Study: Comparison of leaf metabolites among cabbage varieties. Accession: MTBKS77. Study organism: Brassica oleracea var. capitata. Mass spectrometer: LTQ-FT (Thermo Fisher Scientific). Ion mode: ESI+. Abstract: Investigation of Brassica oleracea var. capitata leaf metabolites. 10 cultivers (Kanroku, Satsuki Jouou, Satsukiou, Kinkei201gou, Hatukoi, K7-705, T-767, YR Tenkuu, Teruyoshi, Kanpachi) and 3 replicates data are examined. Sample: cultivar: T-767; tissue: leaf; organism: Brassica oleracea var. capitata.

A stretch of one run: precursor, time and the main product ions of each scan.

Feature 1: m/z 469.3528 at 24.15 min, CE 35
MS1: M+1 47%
[
(154.8759; 140)
(184.1130; 264)
(306.9062; 177)
(310.0888; 127)
(316.9041; 156)
(320.1111; 224)
(340.1791; 1000)
(349.2556; 503)
(357.8052; 404)
(387.9009; 273)
(409.1038; 165)
(413.1714; 182)
(415.3609; 135)
(416.3854; 629)
(420.3188; 269)
(422.8710; 229)
(423.8716; 329)
(427.9717; 233)
(433.1877; 730)
(443.8298; 555)
(451.1317; 770)
(452.0937; 327)
]

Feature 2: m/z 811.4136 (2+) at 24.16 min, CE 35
[
(666.1376; 125)
(679.8511; 199)
(680.4783; 297)
(681.4207; 26)
(722.7333; 89)
(723.3851; 59)
(727.8174; 28)
(736.6912; 1000)
(737.5509; 183)
(788.2087; 138)
(788.8913; 37)
(793.2653; 59)
(794.0687; 60)
(801.8269; 53)
(994.5411; 32)
(1065.5730; 63)
(1066.5510; 63)
(1164.5017; 93)
(1165.5925; 147)
(1166.6455; 40)
(1221.6124; 45)
(1222.6008; 43)
]

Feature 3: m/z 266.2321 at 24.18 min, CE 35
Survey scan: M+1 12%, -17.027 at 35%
[
(138.1311; 33)
(165.9173; 101)
(167.1366; 72)
(174.1450; 20)
(202.0846; 607)
(202.8669; 20)
(220.1954; 13)
(221.1615; 16)
(222.1915; 29)
(223.1479; 40)
(224.7405; 21)
(238.0205; 1000)
(239.2155; 24)
(246.2323; 17)
(249.1381; 851)
(250.1046; 87)
(251.0201; 344)
]

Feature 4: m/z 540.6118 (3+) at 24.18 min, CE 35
[
(195.3302; 261)
(259.2236; 131)
(267.2529; 237)
(334.5157; 112)
(344.5524; 205)
(355.2410; 198)
(366.7240; 280)
(377.6014; 268)
(387.2569; 349)
(406.6092; 427)
(413.8575; 508)
(418.9947; 63)
(431.2874; 544)
(462.9709; 689)
(480.9827; 69)
(485.0313; 118)
(522.2158; 1000)
(532.1135; 415)
(736.4340; 418)
]

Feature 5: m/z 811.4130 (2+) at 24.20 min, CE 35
[
(665.7752; 61)
(666.4919; 79)
(680.0972; 440)
(681.0137; 113)
(722.7039; 121)
(727.7366; 32)
(728.4328; 33)
(736.6066; 1000)
(737.3873; 201)
(738.0697; 35)
(788.0877; 190)
(788.9004; 50)
(793.2488; 80)
(794.0366; 39)
(801.7850; 49)
(994.4506; 36)
(1065.3917; 61)
(1066.4033; 55)
(1164.4967; 144)
(1165.5856; 115)
(1221.5085; 52)
(1222.5614; 51)
]

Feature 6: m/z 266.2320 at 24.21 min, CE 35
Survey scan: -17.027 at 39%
[
(166.1140; 106)
(167.0715; 68)
(174.0856; 103)
(183.1550; 29)
(197.0658; 14)
(201.9783; 578)
(203.0359; 22)
(210.1862; 56)
(217.8889; 15)
(220.8109; 39)
(221.8541; 16)
(223.0415; 23)
(223.9346; 25)
(225.1432; 25)
(238.0389; 1000)
(239.0869; 51)
(248.1932; 147)
(249.1990; 138)
(250.0318; 143)
(250.9700; 405)
]

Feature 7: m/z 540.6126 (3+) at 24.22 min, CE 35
[
(184.0612; 214)
(204.2132; 190)
(244.3038; 344)
(275.3861; 185)
(334.9296; 179)
(336.2834; 436)
(343.2175; 302)
(379.8777; 505)
(406.8036; 522)
(415.3663; 232)
(416.8725; 279)
(420.2029; 266)
(439.3236; 819)
(449.4631; 198)
(471.9037; 567)
(522.3850; 1000)
(523.1384; 526)
(527.4373; 304)
(603.4053; 184)
(679.9404; 517)
(710.1651; 147)
(727.7903; 558)
]

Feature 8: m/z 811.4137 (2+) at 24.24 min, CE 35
[
(665.8314; 78)
(666.5173; 104)
(680.0861; 647)
(680.9979; 110)
(722.7314; 198)
(727.7017; 40)
(736.3845; 672)
(736.9881; 1000)
(737.8931; 49)
(788.1863; 211)
(788.9183; 57)
(793.2281; 84)
(794.1832; 64)
(801.7001; 72)
(994.4229; 48)
(1065.4833; 91)
(1066.4839; 65)
(1164.5101; 174)
(1165.5566; 161)
(1166.6289; 45)
(1221.6138; 83)
(1222.6161; 60)
]

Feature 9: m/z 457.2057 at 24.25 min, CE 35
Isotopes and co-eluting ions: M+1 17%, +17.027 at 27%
[
(133.1775; 76)
(191.1493; 417)
(209.0269; 152)
(337.1302; 21)
(377.2772; 13)
(394.9484; 13)
(402.9548; 33)
(416.4760; 10)
(421.0274; 263)
(438.9331; 1000)
(439.9509; 20)
(441.1262; 22)
]

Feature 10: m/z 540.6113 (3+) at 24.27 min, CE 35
[
(210.3250; 170)
(255.2523; 394)
(266.4107; 167)
(290.7469; 62)
(308.2866; 116)
(313.2664; 55)
(327.2306; 331)
(353.2697; 178)
(396.9813; 55)
(408.3145; 91)
(440.0986; 386)
(467.8974; 175)
(485.4921; 140)
(491.7834; 285)
(494.8550; 543)
(505.9354; 255)
(515.8972; 127)
(522.3357; 457)
(524.9351; 162)
(680.3993; 203)
(736.3996; 1000)
(756.4633; 158)
]

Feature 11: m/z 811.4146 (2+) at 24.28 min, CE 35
[
(665.8288; 79)
(666.5541; 90)
(680.0737; 680)
(680.9492; 107)
(722.6284; 156)
(727.7373; 43)
(736.3461; 780)
(737.0170; 1000)
(737.9496; 44)
(788.2170; 249)
(788.9346; 84)
(793.1901; 81)
(793.8585; 84)
(801.7402; 71)
(994.3875; 52)
(995.5392; 45)
(1065.4901; 96)
(1066.5050; 65)
(1164.5323; 224)
(1165.6003; 170)
(1221.5295; 88)
(1222.6534; 81)
]

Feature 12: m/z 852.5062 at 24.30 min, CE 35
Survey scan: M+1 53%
[
(380.4384; 28)
(398.4481; 136)
(560.4675; 15)
(705.2148; 19)
(706.4725; 1000)
(707.5202; 376)
]

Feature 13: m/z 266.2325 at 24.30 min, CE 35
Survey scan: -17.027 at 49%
[
(135.9422; 30)
(138.1151; 14)
(166.0592; 121)
(167.1472; 116)
(174.0322; 69)
(175.1177; 16)
(197.1430; 14)
(201.0034; 16)
(202.0526; 741)
(210.1491; 13)
(220.9727; 46)
(231.2068; 28)
(237.9533; 1000)
(239.0162; 52)
(248.1604; 99)
(249.1332; 88)
(250.1254; 101)
(251.0125; 427)
(257.1891; 12)
]

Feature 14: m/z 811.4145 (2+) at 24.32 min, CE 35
[
(308.2626; 25)
(666.1913; 97)
(680.1436; 443)
(681.0071; 114)
(722.7122; 126)
(727.7022; 38)
(728.4831; 26)
(736.6373; 1000)
(737.4890; 209)
(788.1974; 198)
(789.0532; 44)
(792.9571; 37)
(793.6951; 60)
(801.7315; 54)
(994.4517; 34)
(1065.5374; 65)
(1066.4878; 42)
(1164.5760; 141)
(1165.5354; 126)
(1166.5410; 31)
(1221.5985; 67)
(1222.5844; 66)
]

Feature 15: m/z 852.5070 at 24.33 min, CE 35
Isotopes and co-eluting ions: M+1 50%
[
(380.4231; 17)
(398.3759; 173)
(399.4606; 36)
(560.5122; 23)
(706.4655; 1000)
(707.5317; 356)
]

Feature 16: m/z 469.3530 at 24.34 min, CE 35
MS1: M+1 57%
[
(314.9153; 107)
(324.0792; 118)
(340.1264; 183)
(359.2606; 201)
(363.8354; 268)
(371.8253; 86)
(377.2260; 347)
(389.2923; 135)
(407.0197; 85)
(407.8099; 158)
(409.0561; 137)
(412.1821; 185)
(413.3377; 134)
(422.9661; 196)
(425.1937; 183)
(433.4484; 432)
(444.7121; 138)
(446.3036; 179)
(449.2062; 87)
(451.1721; 1000)
(454.1919; 160)
(460.1988; 262)
]

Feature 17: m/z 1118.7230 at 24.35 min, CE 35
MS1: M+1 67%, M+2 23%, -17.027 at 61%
[
(548.0484; 93)
(794.3887; 101)
(842.7225; 1000)
(908.7379; 328)
(962.7286; 450)
(998.6166; 601)
(1100.1912; 501)
]

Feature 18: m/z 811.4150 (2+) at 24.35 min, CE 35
[
(666.2042; 117)
(667.0156; 37)
(679.8196; 191)
(680.4417; 367)
(722.7680; 126)
(723.4866; 38)
(728.1107; 34)
(736.7029; 1000)
(737.4172; 226)
(788.1648; 198)
(789.0131; 63)
(792.8265; 39)
(793.8345; 100)
(801.7238; 35)
(994.4924; 36)
(1065.4874; 54)
(1066.4517; 61)
(1164.5629; 126)
(1165.5927; 131)
(1166.6284; 44)
(1221.6647; 48)
(1222.5735; 61)
]

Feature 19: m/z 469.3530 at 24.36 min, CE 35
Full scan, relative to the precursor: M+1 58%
[
(255.9610; 49)
(274.9689; 104)
(282.1438; 52)
(319.2433; 66)
(331.3640; 173)
(340.1020; 563)
(344.4165; 98)
(351.4054; 67)
(354.0783; 112)
(357.2758; 104)
(388.8499; 185)
(413.2234; 195)
(423.2042; 48)
(424.1025; 100)
(425.3542; 75)
(428.0681; 99)
(431.3927; 298)
(436.9397; 112)
(446.2545; 67)
(448.6528; 57)
(451.1783; 1000)
(454.2549; 196)
]

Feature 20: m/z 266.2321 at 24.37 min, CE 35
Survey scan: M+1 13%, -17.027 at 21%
[
(138.1758; 32)
(166.0397; 103)
(167.0879; 51)
(174.0989; 52)
(180.1579; 12)
(195.0724; 22)
(197.0599; 15)
(202.0698; 480)
(221.1234; 17)
(222.1267; 27)
(222.9592; 56)
(225.2759; 15)
(230.0773; 51)
(231.1886; 14)
(238.0551; 1000)
(238.8762; 13)
(243.0158; 12)
(249.0194; 750)
(250.1356; 137)
(251.0892; 346)
(257.0350; 12)
(258.2355; 11)
]

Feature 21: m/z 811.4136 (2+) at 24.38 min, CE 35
[
(665.7802; 49)
(666.5903; 86)
(680.1360; 499)
(680.9521; 55)
(722.6570; 109)
(723.4221; 26)
(728.2312; 54)
(736.6437; 1000)
(737.5173; 133)
(787.8232; 83)
(788.5229; 121)
(793.3118; 79)
(794.0933; 43)
(801.7468; 45)
(994.3904; 33)
(1065.5751; 81)
(1066.5088; 46)
(1164.5500; 132)
(1165.5233; 107)
(1166.5300; 28)
(1221.6023; 65)
(1222.5591; 40)
]

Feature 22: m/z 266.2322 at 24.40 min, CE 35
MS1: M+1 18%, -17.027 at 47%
[
(119.1135; 11)
(138.1200; 39)
(166.1893; 104)
(167.0660; 38)
(167.9519; 11)
(174.1371; 67)
(192.0462; 11)
(194.9295; 19)
(202.0562; 550)
(203.0018; 52)
(207.1788; 12)
(220.2482; 21)
(221.0892; 20)
(222.0711; 18)
(223.1032; 28)
(225.1980; 45)
(237.9864; 1000)
(238.9514; 15)
(249.2392; 117)
(251.1040; 281)
(251.9844; 12)
(253.1920; 11)
]

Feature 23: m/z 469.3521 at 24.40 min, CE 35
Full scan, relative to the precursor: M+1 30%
[
(188.9511; 188)
(204.2232; 154)
(245.1503; 168)
(263.1858; 247)
(269.3235; 160)
(282.1244; 143)
(283.3129; 195)
(321.0768; 222)
(327.1185; 430)
(337.1317; 230)
(339.7766; 176)
(391.2627; 156)
(409.4663; 130)
(430.3721; 513)
(432.8202; 205)
(434.1739; 164)
(437.8095; 254)
(439.3183; 749)
(451.1265; 1000)
(452.1368; 634)
(452.8952; 233)
(460.8543; 362)
]

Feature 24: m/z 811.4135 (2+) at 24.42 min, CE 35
[
(308.2411; 31)
(666.0753; 109)
(679.8221; 251)
(680.5249; 295)
(722.6957; 96)
(727.6618; 27)
(736.5917; 1000)
(737.4114; 161)
(738.0491; 26)
(788.0986; 148)
(788.8967; 40)
(793.6935; 75)
(801.3217; 31)
(801.9460; 40)
(994.4709; 34)
(1065.4501; 61)
(1066.5083; 49)
(1164.5364; 141)
(1165.5586; 105)
(1166.5497; 31)
(1221.5730; 50)
(1222.5199; 49)
]

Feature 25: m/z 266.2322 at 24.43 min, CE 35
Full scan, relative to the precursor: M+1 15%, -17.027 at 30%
[
(136.0274; 17)
(138.1773; 34)
(166.0916; 124)
(167.1028; 73)
(174.1283; 113)
(195.2357; 18)
(201.9952; 562)
(203.0094; 20)
(221.9839; 11)
(223.0227; 68)
(225.1161; 22)
(231.2386; 11)
(238.0733; 1000)
(239.1511; 21)
(248.2479; 91)
(249.1582; 387)
(250.2284; 109)
(251.0573; 416)
]

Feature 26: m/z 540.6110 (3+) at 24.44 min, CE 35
[
(175.2348; 56)
(258.0422; 161)
(327.2765; 137)
(350.3245; 63)
(359.0483; 205)
(385.9806; 467)
(421.2994; 403)
(426.8067; 137)
(436.1687; 131)
(442.2761; 438)
(483.4980; 366)
(491.1601; 576)
(497.3207; 275)
(512.9149; 379)
(516.9832; 299)
(522.1976; 602)
(523.2739; 253)
(712.3998; 82)
(736.2581; 1000)
]

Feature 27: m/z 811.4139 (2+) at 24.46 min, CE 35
[
(666.0843; 132)
(679.8569; 223)
(680.5184; 332)
(722.6664; 107)
(723.6857; 22)
(727.5807; 29)
(728.3431; 33)
(736.6135; 1000)
(737.4313; 192)
(788.1306; 140)
(788.9092; 33)
(793.1852; 67)
(794.0337; 39)
(801.6778; 41)
(994.4443; 35)
(1065.5035; 59)
(1066.4932; 39)
(1164.4780; 136)
(1165.5098; 112)
(1166.6405; 38)
(1221.4900; 57)
(1222.6230; 37)
]

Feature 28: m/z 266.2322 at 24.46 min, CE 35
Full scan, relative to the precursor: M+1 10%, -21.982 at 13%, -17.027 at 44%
[
(166.1131; 81)
(167.1231; 70)
(168.1700; 11)
(174.1200; 35)
(175.0036; 26)
(192.2141; 19)
(195.0284; 17)
(202.0304; 598)
(210.1995; 20)
(218.0735; 13)
(220.0129; 20)
(222.0080; 37)
(223.0037; 35)
(224.0160; 15)
(230.2155; 35)
(235.7764; 13)
(237.9699; 1000)
(239.1310; 21)
(248.0169; 55)
(249.1417; 359)
(250.0951; 44)
(250.9722; 295)
]

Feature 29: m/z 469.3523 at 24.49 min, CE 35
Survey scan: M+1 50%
[
(237.2465; 194)
(245.2149; 175)
(281.9254; 164)
(307.2678; 113)
(339.1887; 221)
(340.1920; 345)
(355.4122; 132)
(374.9511; 123)
(381.3927; 199)
(407.2901; 241)
(413.1234; 210)
(415.2931; 201)
(422.9957; 381)
(425.3791; 718)
(427.8846; 228)
(428.7868; 117)
(433.3291; 136)
(434.1159; 207)
(435.9781; 493)
(451.2443; 1000)
(452.0317; 135)
(458.2477; 110)
]

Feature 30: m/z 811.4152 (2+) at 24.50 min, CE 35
[
(666.2187; 169)
(679.9131; 168)
(680.5420; 449)
(681.5181; 32)
(722.8342; 87)
(723.5536; 32)
(727.7642; 49)
(728.5671; 41)
(736.7700; 1000)
(737.4708; 316)
(788.2649; 185)
(789.0112; 98)
(793.5944; 83)
(801.6794; 35)
(995.4457; 31)
(1065.6178; 63)
(1066.5522; 83)
(1164.6191; 100)
(1165.5654; 203)
(1221.5237; 33)
(1222.6538; 77)
(1223.7173; 32)
]
